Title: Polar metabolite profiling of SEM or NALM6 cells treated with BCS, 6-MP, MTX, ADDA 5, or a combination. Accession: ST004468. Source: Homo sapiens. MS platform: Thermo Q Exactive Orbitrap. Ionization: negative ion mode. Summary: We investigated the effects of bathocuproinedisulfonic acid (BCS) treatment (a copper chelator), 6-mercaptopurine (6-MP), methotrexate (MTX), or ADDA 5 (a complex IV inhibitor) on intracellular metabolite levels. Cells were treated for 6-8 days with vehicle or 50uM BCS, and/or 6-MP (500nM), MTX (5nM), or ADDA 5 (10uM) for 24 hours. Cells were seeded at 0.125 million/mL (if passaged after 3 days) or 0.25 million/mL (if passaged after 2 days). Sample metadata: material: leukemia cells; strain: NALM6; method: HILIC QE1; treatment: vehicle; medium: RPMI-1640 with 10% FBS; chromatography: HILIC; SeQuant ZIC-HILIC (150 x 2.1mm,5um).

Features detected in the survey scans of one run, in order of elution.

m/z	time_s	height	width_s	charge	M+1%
405.069	407	7.2e5	3	-	-
116.983	407	7.0e5	6	-	-
322.003	407	7.0e5	6	-	-
248.078	407	7.0e5	6	-	-
76.970	407	6.9e5	8	-	-
511.076	407	6.8e5	4	-	-
433.081	407	6.8e5	4	-	-
421.080	407	6.8e5	4	-	-
421.044	407	6.8e5	5	-	-
449.075	407	6.7e5	4	-	-
689.025	407	6.5e5	5	-	-
304.036	407	6.5e5	3	-	-
242.177	407	6.4e5	3	-	-
379.069	407	6.4e5	4	-	-
157.014	407	6.3e5	6	-	-
248.046	407	6.2e5	4	-	-
229.036	407	6.1e5	3	-	-
368.009	407	6.1e5	4	-	-
189.004	407	6.1e5	6	-	-
408.048	407	6.0e5	5	-	-
356.987	407	6.0e5	3	-	-
351.012	407	6.0e5	4	-	-
323.043	407	5.9e5	3	-	-
347.043	407	5.9e5	4	-	-
222.062	407	5.9e5	4	-	-
578.931	407	5.6e5	5	-	-
319.048	407	5.6e5	4	-	-
251.998	407	5.5e5	3	-	-
389.054	407	5.4e5	4	-	-
625.950	407	5.2e5	4	-	-
228.013	407	5.1e5	4	-	-
477.070	407	5.0e5	4	-	-
276.073	407	5.0e5	3	-	-
232.046	407	4.9e5	3	-	-
193.035	407	4.8e5	8	-	-
376.033	407	4.6e5	4	-	-
262.018	407	4.6e5	4	-	-
361.059	407	4.5e5	4	-	-
154.015	409	7.2e6	47	1	7
182.010	409	5.9e6	75	1	13
138.020	409	5.6e6	38	-	-
106.996	409	3.7e6	10	-	-
201.041	409	3.5e6	10	-	-
181.992	409	3.3e6	10	-	-
123.999	409	3.2e6	13	-	-
138.002	409	2.8e6	10	-	-
109.041	409	2.7e6	11	-	-
162.041	409	2.4e6	10	-	-
155.993	409	2.2e6	8	-	-
110.025	409	2.0e6	24	-	-
209.031	409	1.9e6	10	-	-
167.005	409	1.6e6	13	-	-
219.051	409	1.3e6	8	-	-
121.041	409	1.3e6	10	-	-
170.994	409	1.2e6	6	-	-
170.010	409	1.2e6	11	-	-
136.040	409	1.1e6	24	-	-
189.041	409	9.8e5	10	-	-
185.969	409	9.0e5	11	-	-
157.062	409	8.1e5	10	-	-
158.046	409	6.6e5	10	-	-
172.958	409	5.7e5	6	-	-
130.999	409	4.9e5	6	-	-
339.074	410	5.7e6	3	1	16
465.070	410	5.4e6	3	1	16
278.057	410	5.2e6	3	-	-
364.991	410	4.6e6	3	1	39
308.067	410	4.4e6	3	-	-
381.049	410	4.3e6	3	1	12
362.042	410	4.2e6	3	-	-
259.985	410	4.1e6	6	-	-
277.038	410	3.8e6	3	1	11
320.998	410	3.4e6	3	-	-
258.985	410	3.3e6	6	-	-
382.966	410	3.1e6	3	-	-
229.959	410	3.1e6	3	-	-
437.075	410	3.0e6	3	-	-
245.044	410	3.0e6	3	-	-
195.051	410	2.9e6	10	-	-
291.053	410	2.5e6	4	-	-
397.964	410	2.3e6	3	-	-
402.992	410	2.3e6	3	-	-
353.054	410	2.3e6	3	-	-
276.988	410	2.1e6	4	-	-
350.976	410	2.0e6	3	-	-
367.069	410	2.0e6	3	-	-
349.014	410	1.8e6	3	-	-
467.087	410	1.8e6	4	-	-
338.078	410	1.6e6	3	-	-
355.052	410	1.6e6	3	-	-
330.047	410	1.5e6	6	-	-
364.057	410	1.5e6	4	-	-
291.084	410	1.4e6	3	-	-
293.069	410	1.4e6	4	-	-
328.014	410	1.4e6	3	-	-
229.987	410	1.3e6	6	-	-
380.053	410	1.3e6	3	-	-
383.065	410	1.3e6	3	-	-
403.557	410	1.3e6	4	-	-
316.991	410	1.3e6	3	-	-
369.014	410	1.2e6	3	-	-
464.073	410	1.2e6	4	-	-
373.071	410	1.1e6	4	-	-
380.065	410	1.1e6	4	-	-
325.998	410	1.1e6	4	-	-
174.041	410	1.1e6	10	-	-
294.084	410	1.0e6	3	-	-
365.084	410	1.0e6	3	-	-
130.023	410	9.4e5	6	-	-
341.019	410	9.1e5	4	-	-
376.051	410	8.8e5	4	-	-
333.028	410	8.8e5	4	-	-
293.176	410	8.7e5	3	-	-
394.993	410	8.6e5	4	-	-
305.052	410	8.6e5	4	-	-
377.054	410	8.4e5	4	-	-
356.111	410	8.4e5	3	-	-
234.062	410	8.3e5	3	-	-
318.084	410	8.1e5	4	-	-
353.009	410	7.8e5	4	-	-
345.075	410	7.7e5	3	-	-
436.079	410	7.7e5	4	-	-
89.007	410	7.6e5	10	-	-
352.058	410	7.3e5	4	-	-
397.008	410	6.7e5	5	-	-
305.024	410	6.5e5	4	-	-
88.040	410	6.5e5	8	-	-
394.987	410	6.4e5	6	-	-
377.994	410	6.1e5	5	-	-
321.065	410	6.0e5	8	-	-
375.085	410	6.0e5	4	1	41
349.058	410	6.0e5	4	-	-
248.046	410	5.8e5	3	-	-
321.046	410	5.6e5	3	-	-
233.048	410	5.5e5	4	-	-
224.003	410	5.5e5	5	-	-
290.058	410	5.3e5	3	-	-
258.023	410	5.0e5	5	-	-
264.073	410	4.9e5	4	-	-
247.027	410	4.7e5	4	-	-
228.997	410	4.7e5	6	-	-
413.084	410	4.6e5	4	-	-
245.078	410	4.5e5	6	-	-
231.051	414	1.7e6	4	-	-
275.014	414	9.3e5	4	-	-
330.047	414	8.4e5	10	-	-
362.994	414	6.3e5	6	-	-
228.013	414	4.7e5	4	-	-
339.074	415	3.6e6	10	-	-
245.044	415	2.8e6	4	-	-
261.062	415	2.0e6	10	-	-
364.991	415	1.7e6	4	-	-
381.049	415	1.4e6	6	-	-
338.078	415	8.0e5	8	-	-
246.062	415	6.9e5	10	-	-
428.095	415	1.0e6	8	-	-
163.018	415	8.9e5	10	-	-
275.980	415	5.1e5	8	-	-
134.047	415	4.7e5	35	-	-
323.008	418	3.2e6	4	1	8
295.013	418	1.4e6	5	-	-
487.041	418	1.2e6	5	1	23
351.003	418	1.0e6	5	-	-
258.023	418	8.5e5	5	-	-
459.046	418	8.1e5	5	1	22
418.996	418	8.0e5	5	1	6
515.035	418	7.9e5	4	-	-
353.019	418	7.4e5	4	-	-
351.055	418	6.4e5	8	-	-
325.024	418	6.3e5	4	-	-
371.030	418	5.7e5	8	-	-
245.044	420	3.4e6	5	1	9
313.024	420	2.4e6	13	-	-
343.034	420	6.5e5	7	-	-
308.067	420	7.0e6	4	-	-
336.063	420	7.0e6	8	-	-
75.009	420	6.3e6	10	-	-
101.025	420	6.0e6	18	-	-
320.998	420	6.0e6	8	1	9
263.059	420	5.7e6	3	1	8
341.019	420	5.3e6	4	1	9
106.996	420	3.4e6	6	-	-
117.019	420	2.7e6	21	-	-
355.052	420	2.5e6	3	1	6
329.073	420	2.4e6	3	-	-
291.054	420	2.3e6	3	-	-
231.051	420	2.2e6	3	-	-
316.991	420	1.8e6	8	1	19
365.085	420	1.7e6	8	-	-
245.972	420	1.5e6	6	-	-
273.073	420	1.3e6	11	1	20
157.012	420	1.1e6	6	-	-
161.009	420	1.1e6	6	-	-
262.062	420	1.1e6	4	-	-
185.969	420	1.0e6	14	-	-
349.014	420	8.9e5	3	-	-
116.983	420	8.5e5	6	-	-
373.948	420	6.7e5	4	-	-
247.027	420	6.3e5	3	-	-
76.970	420	5.4e5	6	-	-
242.177	420	5.2e5	5	-	-
164.057	420	4.5e5	22	-	-
105.019	422	6.8e6	10	-	-
135.035	422	3.5e6	8	-	-
349.040	423	3.4e6	14	-	-
321.045	423	2.4e6	13	-	-
255.234	423	1.3e6	7	-	-
291.084	423	1.3e6	8	-	-
229.987	423	1.1e6	8	-	-
283.265	423	7.4e5	8	-	-
664.120	423	7.0e5	8	1	33
403.556	423	4.8e5	4	-	-
299.035	423	4.5e5	6	-	-
263.058	426	5.9e6	5	1	14
320.998	426	3.2e6	5	-	-
229.959	426	2.5e6	5	-	-
364.991	426	2.2e6	5	-	-
369.014	426	2.0e6	8	-	-
163.018	426	1.8e6	11	-	-
357.058	426	1.8e6	5	-	-
229.977	426	1.3e6	5	-	-
277.038	426	1.2e6	5	1	20
382.966	426	1.2e6	8	-	-
247.046	426	1.1e6	8	-	-
230.067	426	1.1e6	5	-	-
350.976	426	1.1e6	5	1	26
276.988	426	1.0e6	5	-	-
380.986	426	8.9e5	6	-	-
274.057	426	8.9e5	4	-	-
356.111	426	8.8e5	8	-	-
260.993	426	8.3e5	5	-	-
72.993	426	7.7e5	18	-	-
247.027	426	7.7e5	5	-	-
311.069	426	7.6e5	5	-	-
340.967	426	7.5e5	5	-	-
245.031	426	7.1e5	5	-	-
373.948	426	6.4e5	8	-	-
235.046	426	4.8e5	6	-	-
323.026	426	4.8e5	5	-	-
226.047	426	4.8e5	5	-	-
377.035	426	4.5e5	8	-	-
327.058	428	6.5e6	5	1	11
133.014	428	6.0e6	19	-	-
202.036	428	2.8e6	29	-	-
355.053	428	2.5e6	5	1	16
293.050	428	1.5e6	8	-	-
118.015	428	1.2e6	19	-	-
329.073	428	1.2e6	8	-	-
262.063	428	1.1e6	5	-	-
245.972	428	1.1e6	5	-	-
275.003	428	9.7e5	4	-	-
426.938	428	8.7e5	5	-	-
233.031	428	7.4e5	3	-	-
263.041	428	6.9e5	5	-	-
234.062	428	6.9e5	4	-	-
95.980	428	6.2e5	5	-	-
251.988	428	5.0e5	4	-	-
263.058	431	4.7e6	3	-	-
308.067	431	4.7e6	3	-	-
336.063	431	4.4e6	3	-	-
250.985	431	3.8e6	5	1	14
321.045	431	2.8e6	4	-	-
259.985	431	2.7e6	4	1	8
431.078	431	2.7e6	4	-	-
245.972	431	2.5e6	3	-	-
327.058	431	2.4e6	3	-	-
291.054	431	2.3e6	3	-	-
261.062	431	1.9e6	4	-	-
259.978	431	1.8e6	4	-	-
245.044	431	1.7e6	3	-	-
229.959	431	1.6e6	3	-	-
339.075	431	1.6e6	3	1	18
277.057	431	1.6e6	4	-	-
382.965	431	1.6e6	3	-	-
231.051	431	1.5e6	4	-	-
293.051	431	1.4e6	4	-	-
247.046	431	1.4e6	4	-	-
230.067	431	1.4e6	5	-	-
276.988	431	1.3e6	3	-	-
684.959	431	1.3e6	4	1	21
229.977	431	1.3e6	4	-	-
255.233	431	1.3e6	10	-	-
355.052	431	1.2e6	3	-	-
428.095	431	1.2e6	3	-	-
275.003	431	1.2e6	4	1	3
381.049	431	1.2e6	4	1	10
277.038	431	1.2e6	3	-	-
273.073	431	1.0e6	4	-	-
356.111	431	1.0e6	4	-	-
362.043	431	1.0e6	3	-	-
122.025	431	1.0e6	27	-	-
323.062	431	9.7e5	4	-	-
229.987	431	9.5e5	5	-	-
142.981	431	9.5e5	10	-	-
302.053	431	8.7e5	13	-	-
262.063	431	8.2e5	4	-	-
293.069	431	8.2e5	4	-	-
426.938	431	8.1e5	5	-	-
275.042	431	8.0e5	3	-	-
263.041	431	7.9e5	4	-	-
465.070	431	7.8e5	11	-	-
330.047	431	7.7e5	4	-	-
293.177	431	7.6e5	4	-	-
134.988	431	7.1e5	10	-	-
262.057	431	7.0e5	5	-	-
239.004	431	6.9e5	4	-	-
290.057	431	6.9e5	5	-	-
333.028	431	6.9e5	4	-	-
259.047	431	6.3e5	3	-	-
323.026	431	5.6e5	3	-	-
114.986	431	5.2e5	8	-	-
172.025	431	5.1e5	8	-	-
222.990	431	4.7e5	4	-	-
380.053	431	4.7e5	4	-	-
233.972	431	4.6e5	5	-	-
352.058	431	4.6e5	3	-	-
130.023	433	7.5e5	8	-	-
160.025	433	5.2e5	8	-	-
249.062	439	7.0e6	5	-	-
145.020	439	6.3e6	11	-	-
145.008	439	6.2e6	10	-	-
99.009	439	5.5e6	11	-	-
145.019	439	5.2e6	10	-	-
106.996	439	5.1e6	6	-	-
289.038	439	5.0e6	5	1	8
281.052	439	4.6e6	3	1	11
158.994	439	4.4e6	10	-	-
351.038	439	4.3e6	9	-	-
160.992	439	4.2e6	16	-	-
337.042	439	3.9e6	9	-	-
317.033	439	3.6e6	10	1	9
71.014	439	3.6e6	11	-	-
323.043	439	3.6e6	5	1	7
357.058	439	2.5e6	8	1	11
305.016	439	2.4e6	5	-	-
226.997	439	2.4e6	5	-	-
214.997	439	2.2e6	10	-	-
209.031	439	2.1e6	6	-	-
151.994	439	1.9e6	6	-	-
145.005	439	1.9e6	6	-	-
229.977	439	1.8e6	4	-	-
353.054	439	1.7e6	5	-	-
305.033	439	1.7e6	5	1	13
112.988	439	1.4e6	11	-	-
333.028	439	1.4e6	5	-	-
198.986	439	1.4e6	8	-	-
85.030	439	1.4e6	11	-	-
80.965	439	1.4e6	10	-	-
116.983	439	1.3e6	5	-	-
145.006	439	1.3e6	10	-	-
163.051	439	1.3e6	19	-	-
206.031	439	1.2e6	8	-	-
145.026	439	1.1e6	8	-	-
145.061	439	1.1e6	10	-	-
288.042	439	1.1e6	9	-	-
316.036	439	1.0e6	4	-	-
135.036	439	1.0e6	6	-	-
397.964	439	1.0e6	5	-	-
222.992	439	9.8e5	4	-	-
311.063	439	9.5e5	4	-	-
319.048	439	9.1e5	4	-	-
83.014	439	9.1e5	8	-	-
322.047	439	9.0e5	5	-	-
355.052	439	8.7e5	5	-	-
350.042	439	8.7e5	9	-	-
100.041	439	8.5e5	10	-	-
165.067	439	8.4e5	11	-	-
102.020	439	8.4e5	6	-	-
343.053	439	8.1e5	5	-	-
216.993	439	8.0e5	8	-	-
275.041	439	7.5e5	8	-	-
292.068	439	7.4e5	11	-	-
119.035	439	7.4e5	6	-	-
160.025	439	7.3e5	8	-	-
148.033	439	7.0e5	6	-	-
151.051	439	7.0e5	27	-	-
140.036	439	6.5e5	10	-	-
189.021	439	5.9e5	19	-	-
310.999	439	5.4e5	11	-	-
156.030	439	5.4e5	19	-	-
336.021	439	5.2e5	5	-	-
245.031	439	5.1e5	3	-	-
367.034	439	5.0e5	3	-	-
375.999	439	5.0e5	10	-	-
321.028	439	5.0e5	5	-	-
74.025	439	4.9e5	11	-	-
267.008	439	4.9e5	4	-	-
304.037	439	4.8e5	5	-	-
200.020	439	4.7e5	8	-	-
242.177	439	4.4e5	9	-	-
331.029	440	7.7e5	11	-	-
320.063	441	3.2e6	12	-	-
175.025	441	2.3e6	11	-	-
348.058	441	2.1e6	10	1	14
313.018	441	1.4e6	9	1	15
170.010	441	9.6e5	23	-	-
316.068	441	9.2e5	12	1	23
273.073	441	9.0e5	8	-	-
130.023	441	8.7e5	15	-	-
303.034	441	8.4e5	9	-	-
